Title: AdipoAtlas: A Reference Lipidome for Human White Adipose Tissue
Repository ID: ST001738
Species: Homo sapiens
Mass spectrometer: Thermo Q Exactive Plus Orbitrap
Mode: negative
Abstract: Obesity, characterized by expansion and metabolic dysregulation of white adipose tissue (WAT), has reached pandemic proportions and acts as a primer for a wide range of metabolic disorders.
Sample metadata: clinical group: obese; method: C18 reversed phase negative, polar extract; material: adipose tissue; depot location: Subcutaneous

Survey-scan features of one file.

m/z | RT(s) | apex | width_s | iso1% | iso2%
100.905 | 30 | 5.8e5 | 2 | - | -
203.937 | 30 | 2.5e5 | 2 | - | -
196.885 | 30 | 1.8e5 | 3 | - | -
245.984 | 30 | 9.0e4 | 3 | - | -
628.719 | 31 | 1.2e6 | 2 | 20 | 27
552.723 | 31 | 1.0e6 | 3 | 34 | -
340.854 | 31 | 9.8e5 | 2 | - | -
187.929 | 31 | 9.7e5 | 3 | - | -
249.978 | 31 | 9.3e5 | 5 | 6 | -
264.874 | 31 | 9.3e5 | 2 | - | -
481.792 | 31 | 9.1e5 | 3 | - | -
406.793 | 31 | 8.7e5 | 2 | - | -
143.939 | 31 | 8.6e5 | 4 | - | -
321.872 | 31 | 8.1e5 | 2 | - | -
325.854 | 31 | 7.7e5 | 4 | - | -
103.920 | 31 | 7.5e5 | 3 | - | -
103.949 | 31 | 7.3e5 | 3 | - | -
187.942 | 31 | 7.2e5 | 3 | - | -
136.910 | 31 | 7.2e5 | 22 | - | -
280.869 | 31 | 7.1e5 | 2 | - | -
163.929 | 31 | 6.1e5 | 3 | - | -
350.911 | 31 | 5.4e5 | 4 | - | -
101.952 | 31 | 5.2e5 | 3 | - | -
453.786 | 31 | 5.2e5 | 3 | - | -
218.868 | 31 | 5.0e5 | 2 | - | -
333.859 | 31 | 4.5e5 | 4 | - | -
182.897 | 31 | 4.3e5 | 15 | - | -
305.860 | 31 | 4.3e5 | 3 | - | -
486.784 | 31 | 4.2e5 | 3 | - | -
100.904 | 31 | 4.0e5 | 2 | - | -
436.755 | 31 | 3.8e5 | 2 | - | -
240.911 | 31 | 3.6e5 | 2 | - | -
145.931 | 31 | 3.5e5 | 3 | - | -
626.724 | 31 | 3.4e5 | 2 | 61 | -
324.835 | 31 | 3.4e5 | 5 | - | -
394.793 | 31 | 3.2e5 | 2 | - | -
421.797 | 31 | 3.0e5 | 2 | - | -
498.784 | 31 | 3.0e5 | 5 | - | -
260.863 | 31 | 3.0e5 | 2 | - | -
239.903 | 31 | 2.9e5 | 4 | - | -
194.924 | 31 | 2.7e5 | 3 | - | -
339.857 | 31 | 2.7e5 | 2 | - | -
352.853 | 31 | 2.6e5 | 3 | - | -
142.896 | 31 | 2.6e5 | 4 | - | -
558.714 | 31 | 2.6e5 | 2 | - | -
774.649 | 31 | 2.5e5 | 2 | - | -
348.859 | 31 | 2.3e5 | 2 | - | -
472.760 | 31 | 2.3e5 | 6 | - | -
312.860 | 31 | 2.2e5 | 2 | - | -
422.788 | 31 | 2.2e5 | 2 | - | -
333.866 | 31 | 2.2e5 | 3 | - | -
340.835 | 31 | 2.1e5 | 2 | - | -
846.579 | 31 | 2.1e5 | 2 | - | -
407.791 | 31 | 2.1e5 | 2 | - | -
294.869 | 31 | 2.1e5 | 2 | - | -
332.868 | 31 | 1.9e5 | 2 | - | -
290.873 | 31 | 1.9e5 | 2 | - | -
232.932 | 31 | 1.9e5 | 3 | - | -
263.866 | 31 | 1.9e5 | 2 | - | -
776.650 | 31 | 1.9e5 | 2 | - | -
586.709 | 31 | 1.8e5 | 2 | - | -
351.853 | 31 | 1.8e5 | 3 | - | -
104.928 | 31 | 1.8e5 | 2 | - | -
550.728 | 31 | 1.8e5 | 2 | - | -
412.784 | 31 | 1.7e5 | 2 | - | -
438.835 | 31 | 1.7e5 | 2 | - | -
551.726 | 31 | 1.6e5 | 2 | - | -
171.103 | 31 | 1.5e5 | 7 | - | -
804.568 | 31 | 1.5e5 | 2 | - | -
386.841 | 31 | 1.5e5 | 4 | - | -
342.852 | 31 | 1.5e5 | 2 | - | -
279.861 | 31 | 1.5e5 | 2 | - | -
626.648 | 31 | 1.4e5 | 3 | - | -
316.870 | 31 | 1.4e5 | 2 | - | -
205.936 | 31 | 1.4e5 | 5 | - | -
278.853 | 31 | 1.3e5 | 2 | - | -
162.879 | 31 | 1.3e5 | 2 | - | -
179.936 | 31 | 1.3e5 | 3 | - | -
499.779 | 31 | 1.2e5 | 3 | - | -
325.833 | 31 | 1.2e5 | 9 | - | -
161.926 | 31 | 1.2e5 | 2 | - | -
327.830 | 31 | 1.2e5 | 9 | 37 | -
162.933 | 31 | 1.2e5 | 2 | - | -
442.794 | 31 | 1.2e5 | 4 | - | -
304.869 | 31 | 1.1e5 | 2 | - | -
848.580 | 31 | 1.1e5 | 2 | - | -
599.716 | 31 | 1.1e5 | 2 | - | -
844.583 | 31 | 1.1e5 | 2 | - | -
478.798 | 31 | 1.1e5 | 2 | - | -
479.711 | 31 | 1.1e5 | 2 | - | -
772.654 | 31 | 1.1e5 | 2 | - | -
250.858 | 31 | 1.0e5 | 2 | - | -
101.941 | 31 | 1.0e5 | 2 | - | -
324.846 | 31 | 9.8e4 | 7 | - | -
105.936 | 31 | 9.7e4 | 3 | - | -
205.923 | 31 | 9.4e4 | 2 | - | -
1064.439 | 31 | 9.3e4 | 2 | - | -
479.797 | 31 | 9.2e4 | 3 | - | -
704.645 | 31 | 9.1e4 | 2 | - | -
208.932 | 31 | 9.0e4 | 2 | - | -
632.715 | 31 | 8.9e4 | 2 | - | -
323.859 | 31 | 8.9e4 | 3 | - | -
150.934 | 31 | 8.8e4 | 3 | - | -
210.876 | 31 | 8.7e4 | 4 | - | -
298.856 | 31 | 8.5e4 | 2 | - | -
496.841 | 31 | 8.4e4 | 3 | - | -
229.937 | 31 | 8.4e4 | 3 | - | -
150.916 | 31 | 8.3e4 | 2 | - | -
118.943 | 31 | 8.0e4 | 2 | - | -
342.815 | 31 | 7.8e4 | 13 | - | -
157.931 | 31 | 7.2e4 | 3 | - | -
291.872 | 31 | 6.8e4 | 3 | - | -
336.658 | 31 | 6.7e4 | 3 | - | -
470.765 | 31 | 6.7e4 | 4 | 42 | -
266.874 | 31 | 6.6e4 | 2 | - | -
451.791 | 31 | 6.4e4 | 4 | - | -
571.709 | 31 | 6.3e4 | 4 | - | -
193.926 | 31 | 6.2e4 | 2 | - | -
236.926 | 31 | 6.2e4 | 4 | - | -
162.983 | 31 | 5.8e4 | 8 | - | -
152.895 | 31 | 5.7e4 | 3 | - | -
618.690 | 31 | 5.7e4 | 3 | - | -
770.583 | 31 | 5.6e4 | 3 | - | -
279.848 | 31 | 5.5e4 | 3 | - | -
185.933 | 31 | 5.5e4 | 3 | - | -
172.958 | 31 | 5.3e4 | 2 | - | -
153.997 | 31 | 5.3e4 | 4 | - | -
802.573 | 31 | 5.2e4 | 3 | - | -
296.865 | 31 | 5.2e4 | 3 | - | -
147.921 | 31 | 5.1e4 | 2 | - | -
141.943 | 31 | 4.7e4 | 7 | - | -
337.859 | 31 | 1.1e6 | 3 | - | -
700.649 | 31 | 7.6e5 | 2 | 19 | 30
434.757 | 31 | 4.6e5 | 3 | - | -
672.654 | 31 | 4.3e5 | 3 | 25 | 26
121.029 | 31 | 3.4e5 | 7 | - | -
115.040 | 31 | 2.9e5 | 16 | - | -
226.054 | 31 | 2.5e5 | 12 | 24 | -
698.653 | 31 | 2.4e5 | 3 | 40 | -
138.907 | 31 | 2.3e5 | 15 | - | -
349.867 | 31 | 1.9e5 | 2 | - | -
670.659 | 31 | 1.8e5 | 2 | 48 | -
444.786 | 31 | 1.7e5 | 2 | - | -
124.004 | 31 | 1.6e5 | 9 | - | -
918.509 | 31 | 1.6e5 | 3 | 25 | 38
362.875 | 31 | 1.5e5 | 3 | - | -
772.579 | 31 | 1.4e5 | 3 | - | -
658.639 | 31 | 1.3e5 | 3 | - | -
104.929 | 31 | 1.3e5 | 3 | - | -
360.757 | 31 | 1.3e5 | 3 | - | -
254.866 | 31 | 1.0e5 | 3 | - | -
344.852 | 31 | 8.6e4 | 4 | - | -
296.840 | 31 | 8.2e4 | 8 | - | -
278.873 | 31 | 6.7e4 | 3 | - | -
184.890 | 31 | 6.6e4 | 2 | - | -
229.073 | 31 | 6.0e4 | 9 | - | -
425.778 | 31 | 5.9e4 | 4 | - | -
916.513 | 31 | 5.8e4 | 3 | - | -
282.840 | 31 | 5.5e4 | 4 | - | -
141.056 | 31 | 5.4e4 | 16 | - | -
127.004 | 31 | 5.2e4 | 21 | - | -
656.643 | 31 | 5.2e4 | 2 | - | -
525.716 | 31 | 5.1e4 | 3 | - | -
496.789 | 31 | 5.1e4 | 4 | - | -
386.760 | 31 | 4.9e4 | 5 | - | -
176.962 | 31 | 4.2e4 | 3 | - | -
221.983 | 31 | 3.9e4 | 5 | - | -
157.087 | 32 | 1.4e5 | 11 | - | -
118.041 | 32 | 9.5e4 | 11 | - | -
560.675 | 32 | 4.4e4 | 6 | - | -
546.687 | 32 | 4.2e4 | 6 | - | -
198.023 | 32 | 6.1e4 | 9 | - | -
450.838 | 32 | 5.2e4 | 7 | - | -
334.824 | 32 | 3.9e4 | 8 | - | -
622.706 | 33 | 3.6e5 | 6 | 21 | 27
198.803 | 33 | 1.9e5 | 6 | - | -
544.690 | 33 | 1.6e5 | 5 | - | -
612.747 | 33 | 1.6e5 | 5 | - | -
768.637 | 33 | 1.3e5 | 5 | - | -
398.760 | 33 | 1.2e5 | 6 | - | -
620.711 | 33 | 1.1e5 | 5 | 47 | -
690.694 | 33 | 8.1e4 | 7 | - | -
224.909 | 33 | 7.2e4 | 7 | - | -
254.826 | 33 | 6.5e4 | 8 | - | -
840.566 | 33 | 6.0e4 | 3 | - | -
414.755 | 33 | 5.5e4 | 6 | - | -
684.676 | 33 | 5.5e4 | 5 | - | -
770.638 | 33 | 5.1e4 | 4 | - | -
986.496 | 33 | 4.3e4 | 3 | - | -
134.866 | 33 | 7.8e5 | 19 | - | -
228.070 | 33 | 5.0e5 | 18 | - | -
298.835 | 33 | 4.9e5 | 8 | - | -
150.983 | 33 | 3.5e5 | 21 | - | -
466.816 | 33 | 3.2e5 | 10 | 10 | -
123.009 | 33 | 2.5e5 | 9 | - | -
172.007 | 33 | 2.4e5 | 19 | - | -
300.832 | 33 | 1.7e5 | 8 | - | -
134.988 | 33 | 1.6e5 | 13 | - | -
252.829 | 33 | 1.5e5 | 7 | - | -
101.024 | 33 | 1.3e5 | 17 | - | -
492.771 | 33 | 1.3e5 | 7 | - | -
474.781 | 33 | 1.3e5 | 7 | 32 | -
538.746 | 33 | 1.2e5 | 7 | - | -
152.978 | 33 | 1.2e5 | 13 | - | -
396.838 | 33 | 8.2e4 | 7 | - | -
112.999 | 33 | 7.8e4 | 25 | - | -
224.039 | 33 | 7.5e4 | 8 | - | -
112.004 | 33 | 7.2e4 | 15 | - | -
137.024 | 33 | 6.8e4 | 14 | - | -
122.025 | 33 | 6.6e4 | 12 | - | -
127.040 | 33 | 6.4e4 | 20 | - | -
169.087 | 33 | 6.0e4 | 11 | - | -
111.009 | 33 | 5.8e4 | 13 | - | -
109.029 | 33 | 5.7e4 | 45 | - | -
316.858 | 33 | 5.7e4 | 6 | - | -
163.004 | 33 | 5.3e4 | 9 | - | -
183.023 | 33 | 5.2e4 | 5 | - | -
155.071 | 33 | 5.0e4 | 14 | - | -
464.821 | 33 | 4.8e4 | 6 | - | -
612.677 | 33 | 4.4e4 | 5 | - | -
238.018 | 33 | 3.9e4 | 9 | - | -
476.776 | 34 | 6.0e5 | 7 | 10 | 15
221.025 | 34 | 8.4e4 | 20 | - | -
522.768 | 34 | 5.4e4 | 5 | - | -
176.962 | 34 | 4.8e4 | 3 | - | -
114.020 | 34 | 4.3e4 | 8 | - | -
112.040 | 34 | 4.3e4 | 6 | - | -
836.624 | 34 | 4.2e4 | 4 | - | -
404.846 | 34 | 3.0e5 | 11 | - | -
297.827 | 34 | 1.8e5 | 10 | - | -
318.798 | 34 | 1.5e5 | 15 | - | -
376.851 | 34 | 1.1e5 | 10 | - | -
544.763 | 34 | 7.0e4 | 9 | - | -
156.996 | 34 | 4.1e4 | 16 | - | -
618.764 | 35 | 1.9e5 | 8 | 13 | -
278.902 | 35 | 7.4e4 | 22 | - | -
199.887 | 35 | 5.3e4 | 22 | - | -
752.664 | 35 | 4.4e4 | 7 | - | -
135.902 | 35 | 4.0e4 | 20 | - | -
153.900 | 35 | 6.9e4 | 23 | - | -
343.820 | 35 | 5.9e4 | 9 | - | -
606.734 | 36 | 7.3e4 | 6 | - | -
456.788 | 36 | 5.1e4 | 11 | - | -
321.890 | 36 | 3.8e4 | 18 | - | -
232.764 | 37 | 8.4e5 | 20 | - | -
230.766 | 37 | 5.9e5 | 21 | - | -
472.833 | 37 | 4.7e5 | 16 | - | -
316.801 | 37 | 2.4e5 | 12 | - | -
534.804 | 37 | 2.3e5 | 12 | 16 | -
304.909 | 37 | 1.9e5 | 21 | - | -
123.902 | 37 | 1.3e5 | 21 | - | -
521.774 | 37 | 1.2e5 | 13 | - | -
239.949 | 37 | 9.5e4 | 20 | - | -
488.808 | 37 | 5.1e4 | 14 | - | -
315.825 | 37 | 4.8e4 | 7 | - | -
620.764 | 37 | 4.2e4 | 12 | - | -
178.974 | 37 | 4.1e4 | 19 | - | -
560.758 | 37 | 3.9e4 | 5 | - | -
420.841 | 37 | 3.8e4 | 18 | - | -
197.890 | 37 | 1.5e5 | 21 | - | -
466.747 | 37 | 7.5e4 | 9 | - | -
589.761 | 37 | 4.0e4 | 10 | - | -
470.838 | 38 | 6.2e4 | 13 | 45 | -
406.846 | 38 | 5.0e4 | 18 | - | -
238.757 | 38 | 4.0e4 | 20 | - | -
320.886 | 39 | 6.1e5 | 21 | - | -
258.916 | 39 | 4.0e5 | 21 | - | -
192.929 | 39 | 1.2e5 | 3 | - | -
462.805 | 39 | 9.3e4 | 16 | - | -
524.775 | 39 | 5.7e4 | 15 | - | -
346.890 | 39 | 5.1e4 | 18 | - | -
540.821 | 40 | 1.2e5 | 15 | - | -
375.843 | 40 | 1.2e5 | 19 | - | -
602.792 | 40 | 8.6e4 | 16 | - | -
332.660 | 40 | 6.2e4 | 19 | - | -
474.833 | 40 | 5.4e4 | 17 | - | -
318.891 | 40 | 4.6e4 | 20 | - | -
505.801 | 40 | 4.6e4 | 15 | - | -
608.809 | 40 | 4.4e4 | 15 | - | -
473.836 | 40 | 4.2e4 | 14 | - | -
437.814 | 40 | 4.0e4 | 15 | - | -
176.979 | 40 | 4.3e4 | 18 | - | -
198.803 | 41 | 6.9e4 | 5 | - | -
189.858 | 41 | 6.6e4 | 18 | - | -
310.858 | 42 | 1.1e5 | 17 | - | -
524.849 | 42 | 6.7e4 | 15 | - | -
322.887 | 43 | 4.5e4 | 18 | - | -
670.779 | 43 | 4.1e4 | 15 | - | -
294.880 | 43 | 4.7e4 | 16 | - | -
388.874 | 44 | 2.2e5 | 18 | - | -
192.929 | 44 | 1.3e5 | 5 | - | -
176.962 | 45 | 6.0e4 | 18 | - | -
197.902 | 46 | 2.3e5 | 20 | - | -
217.865 | 46 | 2.2e5 | 18 | - | -
236.759 | 46 | 1.7e5 | 20 | - | -
456.861 | 46 | 1.4e5 | 17 | - | -
187.861 | 46 | 1.1e5 | 18 | - | -
199.899 | 46 | 7.0e4 | 21 | - | -
198.803 | 46 | 4.6e4 | 7 | - | -
222.985 | 46 | 4.4e4 | 20 | - | -
234.761 | 46 | 5.4e5 | 20 | - | -
215.868 | 46 | 3.3e5 | 18 | - | -
226.966 | 46 | 9.1e4 | 14 | - | -
443.831 | 46 | 8.8e4 | 18 | - | -
330.662 | 46 | 7.1e4 | 17 | - | -
288.937 | 46 | 4.5e4 | 14 | - | -
187.874 | 46 | 4.4e4 | 16 | - | -
378.845 | 46 | 4.1e4 | 15 | - | -
332.860 | 46 | 4.1e4 | 14 | - | -
225.897 | 47 | 4.3e5 | 21 | 4 | 34
207.837 | 47 | 8.2e4 | 10 | - | -
164.927 | 47 | 9.3e4 | 13 | - | -
205.840 | 47 | 8.7e4 | 10 | - | -
117.019 | 47 | 4.6e4 | 21 | - | -
219.863 | 47 | 4.2e4 | 15 | - | -
158.978 | 48 | 3.0e5 | 21 | 16 | 16
125.873 | 48 | 1.5e5 | 17 | - | -
127.870 | 48 | 9.6e4 | 17 | - | -
175.959 | 48 | 6.9e4 | 19 | - | -
125.899 | 48 | 4.8e4 | 20 | - | -
191.946 | 48 | 4.9e4 | 11 | - | -
304.914 | 49 | 1.0e5 | 13 | - | -
178.949 | 49 | 4.6e4 | 18 | - | -
112.986 | 50 | 8.1e5 | 17 | - | -
242.943 | 50 | 3.0e5 | 15 | 4 | -
148.939 | 50 | 3.8e4 | 11 | - | -
192.929 | 51 | 1.4e5 | 6 | - | -
285.909 | 51 | 5.8e4 | 5 | - | -
231.871 | 51 | 5.7e4 | 4 | - | -
256.955 | 51 | 4.8e5 | 5 | - | -
239.903 | 51 | 1.9e5 | 5 | - | -
228.960 | 51 | 1.9e5 | 5 | - | -
229.874 | 51 | 1.6e5 | 5 | - | -
210.950 | 51 | 9.4e4 | 4 | - | -
240.911 | 51 | 6.8e4 | 4 | - | -
219.845 | 51 | 5.7e4 | 5 | - | -
340.836 | 51 | 5.6e4 | 5 | - | -
288.927 | 51 | 5.4e4 | 4 | - | -
275.880 | 51 | 5.2e4 | 5 | - | -
272.883 | 51 | 4.4e4 | 3 | - | -
172.958 | 52 | 2.4e5 | 5 | - | -
232.925 | 52 | 7.2e4 | 5 | - | -
218.963 | 52 | 4.5e4 | 5 | - | -
221.842 | 52 | 4.1e4 | 4 | - | -
326.903 | 52 | 5.1e5 | 21 | 6 | -
310.931 | 52 | 1.8e5 | 11 | - | -
411.881 | 52 | 4.7e4 | 4 | - | -
294.953 | 52 | 4.7e4 | 11 | - | -
592.836 | 52 | 4.4e4 | 10 | - | -
394.891 | 53 | 8.1e5 | 3 | 7 | -
170.871 | 53 | 3.3e5 | 23 | - | -
126.881 | 53 | 3.2e5 | 21 | - | -
384.862 | 53 | 2.9e5 | 3 | - | -
172.868 | 53 | 2.2e5 | 22 | - | -
128.878 | 53 | 2.1e5 | 21 | - | -
378.918 | 53 | 1.8e5 | 3 | - | -
316.874 | 53 | 1.6e5 | 3 | - | -
514.893 | 53 | 1.3e5 | 2 | - | -
598.853 | 53 | 1.3e5 | 2 | - | -
446.906 | 53 | 1.0e5 | 2 | - | -
582.881 | 53 | 1.0e5 | 2 | - | -
666.841 | 53 | 7.8e4 | 2 | - | -
248.887 | 53 | 7.2e4 | 18 | - | -
588.824 | 53 | 7.2e4 | 3 | - | -
452.850 | 53 | 7.1e4 | 2 | - | -
386.858 | 53 | 6.6e4 | 4 | - | -
520.837 | 53 | 5.8e4 | 2 | - | -
392.895 | 53 | 4.8e4 | 2 | - | -
374.833 | 53 | 4.4e4 | 2 | - | -
318.871 | 53 | 4.4e4 | 5 | - | -
368.890 | 53 | 4.1e4 | 2 | - | -
162.839 | 53 | 3.8e5 | 7 | - | -
160.842 | 53 | 3.8e5 | 7 | - | -
164.836 | 53 | 1.1e5 | 8 | - | -
169.868 | 54 | 4.2e4 | 4 | - | -
116.928 | 55 | 6.3e5 | 11 | - | -
1190.755 | 55 | 5.3e4 | 12 | - | -
176.817 | 56 | 4.6e5 | 11 | - | -
157.872 | 56 | 2.3e5 | 2 | - | -
748.837 | 56 | 8.9e4 | 8 | - | -
743.823 | 56 | 6.4e4 | 5 | - | -
709.829 | 56 | 5.5e4 | 4 | - | -
136.863 | 56 | 1.2e6 | 14 | - | -
224.803 | 56 | 9.7e5 | 3 | - | -
146.966 | 56 | 2.9e5 | 7 | - | -
138.860 | 56 | 2.0e5 | 13 | - | -
194.892 | 56 | 9.0e4 | 7 | - | -
821.854 | 56 | 7.3e4 | 7 | - | -
919.806 | 56 | 6.7e4 | 7 | - | -
178.815 | 57 | 5.3e5 | 12 | - | -
136.862 | 57 | 3.9e5 | 13 | - | -
180.812 | 57 | 1.3e5 | 11 | - | -
220.871 | 57 | 8.8e4 | 4 | - | -
163.897 | 57 | 8.1e4 | 8 | - | -
335.061 | 57 | 7.4e4 | 9 | - | -
952.799 | 57 | 7.2e4 | 10 | - | -
1258.741 | 57 | 6.6e4 | 6 | - | -
744.821 | 57 | 5.9e4 | 7 | - | -
1020.786 | 57 | 5.6e4 | 9 | - | -
913.791 | 57 | 5.5e4 | 5 | - | -
